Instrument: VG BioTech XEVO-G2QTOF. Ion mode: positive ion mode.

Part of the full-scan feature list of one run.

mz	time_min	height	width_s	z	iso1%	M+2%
426.908	0.71	3.7e2	1	-	-	-
241.997	0.71	3.5e2	2	-	-	-
385.924	0.71	3.4e2	1	-	-	-
185.963	0.71	4.0e2	1	-	-	-
410.926	0.72	7.3e2	1	-	-	-
87.995	0.72	3.4e2	1	-	-	-
134.000	0.72	8.4e2	4	-	-	-
412.928	0.72	6.8e2	1	-	-	-
398.907	0.72	6.4e2	1	1	42	45
639.883	0.72	5.5e2	1	-	-	-
157.018	0.72	4.4e2	2	-	-	-
149.953	0.72	6.7e2	3	-	-	-
286.960	0.72	6.2e2	2	1	23	-
296.940	0.72	4.6e2	1	-	-	-
186.957	0.72	3.9e2	2	-	-	-
641.872	0.72	3.6e2	2	-	-	-
115.989	0.72	6.4e2	3	-	-	-
239.966	0.72	5.8e2	1	-	-	-
88.990	0.72	5.1e2	2	-	-	-
411.924	0.72	5.1e2	1	-	-	-
642.881	0.72	5.0e2	1	-	-	-
222.905	0.72	4.1e2	1	-	-	-
242.000	0.72	3.7e2	2	-	-	-
240.919	0.72	9.7e2	2	-	-	-
640.886	0.72	8.7e2	2	-	-	-
312.921	0.72	8.0e2	3	-	-	-
158.013	0.72	6.4e2	1	-	-	-
217.950	0.72	4.7e2	2	-	-	-
354.934	0.72	3.4e2	1	-	-	-
410.921	0.72	8.3e2	1	-	-	-
640.879	0.72	7.8e2	1	-	-	-
383.929	0.72	6.2e2	2	-	-	-
314.957	0.72	4.5e2	1	-	-	-
204.966	0.72	4.1e2	2	-	-	-
654.867	0.72	3.9e2	1	-	-	-
328.891	0.72	3.5e2	1	-	-	-
638.882	0.73	9.0e2	1	-	-	-
426.900	0.73	7.5e2	1	-	-	-
284.920	0.73	4.6e2	1	-	-	-
639.897	0.73	3.8e2	1	-	-	-
524.904	0.73	3.5e2	1	-	-	-
204.971	0.73	3.5e2	3	-	-	-
270.948	0.73	8.2e2	2	-	-	-
68.983	0.73	6.4e2	3	-	-	-
263.933	0.73	5.6e2	3	-	-	-
540.878	0.73	5.5e2	1	-	-	-
219.985	0.73	4.8e2	2	-	-	-
640.906	0.73	4.3e2	1	-	-	-
384.927	0.73	1.0e3	2	-	-	-
203.973	0.73	8.0e2	2	-	-	-
232.929	0.73	4.4e2	1	-	-	-
413.867	0.73	4.3e2	2	-	-	-
296.942	0.73	4.2e2	1	-	-	-
270.942	0.73	3.8e2	1	-	-	-
214.918	0.73	8.4e2	2	-	-	-
242.914	0.73	6.4e2	3	-	-	-
239.968	0.73	5.7e2	1	-	-	-
220.980	0.73	5.2e2	1	-	-	-
185.961	0.73	4.3e2	1	-	-	-
638.872	0.73	4.1e2	1	-	-	-
427.900	0.73	4.0e2	1	-	-	-
313.920	0.73	3.6e2	3	-	-	-
411.920	0.73	3.5e2	1	-	-	-
240.915	0.73	9.3e2	2	-	-	-
116.985	0.73	6.1e2	2	-	-	-
398.902	0.73	6.1e2	1	-	-	-
288.957	0.74	4.2e2	2	-	-	-
124.087	0.74	3.7e2	1	-	-	-
130.965	0.74	6.8e2	3	-	-	-
132.132	0.74	7.3e2	1	-	-	-
232.926	0.74	3.9e2	2	-	-	-
157.015	0.74	4.6e2	3	-	-	-
214.915	0.74	7.7e2	1	-	-	-
222.905	0.74	5.9e2	1	-	-	-
84.960	0.74	5.5e2	3	-	-	-
116.987	0.74	4.7e2	1	-	-	-
218.951	0.75	4.5e2	3	-	-	-
385.028	0.76	4.3e2	1	-	-	-
383.023	0.76	3.6e2	1	-	-	-
323.161	0.76	4.3e2	0	-	-	-
399.002	0.76	3.9e2	2	-	-	-
383.033	0.76	4.9e2	1	-	-	-
70.066	0.76	4.2e2	2	-	-	-
287.059	0.76	7.9e2	1	-	-	-
184.043	0.76	5.7e2	2	-	-	-
350.887	0.76	3.7e2	1	-	-	-
129.140	0.76	3.6e2	1	-	-	-
353.009	0.77	5.7e2	1	-	-	-
147.113	0.77	5.3e2	2	-	-	-
285.024	0.77	5.0e2	1	-	-	-
269.051	0.77	3.4e2	1	-	-	-
436.972	0.77	5.6e2	1	1	47	-
493.032	0.77	5.7e2	1	-	-	-
156.075	0.77	4.3e2	1	-	-	-
238.906	0.77	3.5e2	1	-	-	-
211.008	0.77	7.4e2	0	-	-	-
420.962	0.77	5.1e2	1	-	-	-
488.783	0.78	6.5e2	1	-	-	-
175.115	0.78	3.9e2	1	-	-	-
325.113	0.78	3.5e2	0	-	-	-
495.031	0.78	4.8e2	1	-	-	-
490.788	0.78	4.6e2	2	-	-	-
404.829	0.78	8.4e2	2	-	-	-
493.042	0.78	8.1e2	1	-	-	-
574.880	0.78	6.7e2	1	1	23	49
490.916	0.78	6.2e2	2	-	-	-
238.902	0.78	3.7e2	1	-	-	-
572.748	0.78	3.5e2	1	-	-	-
422.931	0.78	6.2e2	1	-	-	-
546.851	0.78	6.6e2	1	-	-	-
338.848	0.78	4.6e2	1	-	-	-
306.985	0.78	3.9e2	1	-	-	-
291.844	0.78	3.5e2	0	-	-	-
379.055	0.79	3.5e2	2	-	-	-
630.812	0.79	8.8e2	1	-	-	-
406.826	0.79	4.8e2	1	-	-	-
294.969	0.79	7.1e2	2	-	-	-
460.898	0.79	5.6e2	1	1	19	-
164.075	0.79	5.0e2	2	-	-	-
408.957	0.79	4.1e2	0	-	-	-
796.607	0.79	4.9e2	1	-	-	-
376.807	0.79	4.7e2	1	-	-	-
964.546	0.79	4.1e2	1	-	-	-
656.714	0.79	4.0e2	2	1	24	66
490.797	0.79	3.8e2	1	-	-	-
459.764	0.79	3.4e2	1	-	-	-
794.631	0.80	3.5e2	1	-	-	-
546.857	0.80	8.7e2	2	-	-	-
390.955	0.80	5.7e2	1	-	-	-
321.871	0.80	5.4e2	1	-	-	-
306.989	0.80	3.9e2	1	-	-	-
528.748	0.80	4.1e2	1	-	-	-
642.830	0.80	3.5e2	2	-	-	-
710.652	0.80	8.7e2	1	-	-	-
460.887	0.80	5.5e2	2	-	-	-
190.912	0.80	5.1e2	2	-	-	-
878.579	0.80	9.4e2	2	1	23	-
526.759	0.80	8.1e2	2	-	-	-
1048.490	0.80	6.6e2	1	-	-	-
130.088	0.80	5.5e2	1	-	-	-
358.836	0.80	3.9e2	1	-	-	-
962.542	0.80	9.6e2	2	1	15	95
315.953	0.80	6.2e2	2	-	-	-
1384.336	0.80	3.7e2	1	-	-	-
377.934	0.80	3.5e2	3	-	-	-
1046.525	0.81	5.9e2	1	-	-	-
390.949	0.81	5.9e2	1	-	-	-
1132.462	0.81	5.7e2	1	1	37	38
460.897	0.81	4.9e2	1	-	-	-
1047.483	0.81	4.6e2	1	-	-	-
1214.416	0.81	4.0e2	1	-	-	-
1300.416	0.81	3.5e2	1	-	-	-
966.547	0.81	3.4e2	1	-	-	-
1046.501	0.81	4.8e2	2	-	-	-
1214.430	0.81	4.2e2	1	-	-	-
630.681	0.81	3.9e2	1	-	-	-
1130.446	0.81	4.0e2	1	-	-	-
880.583	0.81	9.2e2	1	-	-	-
798.613	0.81	4.8e2	1	-	-	-
1130.477	0.81	3.9e2	1	-	-	-
1048.515	0.81	3.5e2	1	-	-	-
1216.421	0.81	4.2e2	1	-	-	-
1300.378	0.81	4.1e2	1	-	-	-
376.807	0.82	9.4e2	1	-	-	-
358.836	0.82	4.7e2	0	-	-	-
878.554	0.82	4.1e2	1	-	-	-
132.133	0.82	9.0e2	3	-	-	-
588.886	0.82	8.5e2	1	-	-	-
115.106	0.82	4.8e2	1	-	-	-
267.923	0.82	3.9e2	1	-	-	-
455.974	0.82	3.7e2	1	-	-	-
672.844	0.82	9.1e2	1	-	-	-
603.770	0.82	6.5e2	1	-	-	-
164.073	0.82	4.7e2	1	-	-	-
233.986	0.82	3.9e2	2	-	-	-
838.760	0.82	3.5e2	1	-	-	-
210.884	0.82	6.0e2	2	-	-	-
504.916	0.82	5.5e2	1	-	-	-
294.933	0.82	8.2e2	2	-	-	-
630.784	0.82	7.7e2	1	-	-	-
433.847	0.82	6.9e2	1	-	-	-
519.806	0.82	4.7e2	1	-	-	-
601.787	0.82	4.0e2	1	-	-	-
590.876	0.82	3.6e2	1	-	-	-
532.702	0.83	7.7e2	1	-	-	-
351.884	0.83	6.6e2	1	-	-	-
378.895	0.83	5.5e2	1	-	-	-
462.781	0.83	3.6e2	1	-	-	-
247.917	0.83	3.5e2	0	-	-	-
331.875	0.83	7.1e2	1	-	-	-
462.854	0.83	5.1e2	1	-	-	-
235.055	0.83	4.9e2	1	-	-	-
672.825	0.83	4.8e2	1	-	-	-
546.824	0.83	4.6e2	1	-	-	-
254.030	0.83	4.5e2	2	-	-	-
547.065	0.83	3.7e2	1	-	-	-
151.951	0.83	3.5e2	1	-	-	-
477.993	0.83	6.6e2	1	-	-	-
450.736	0.83	5.9e2	1	-	-	-
315.948	0.83	4.7e2	1	-	-	-
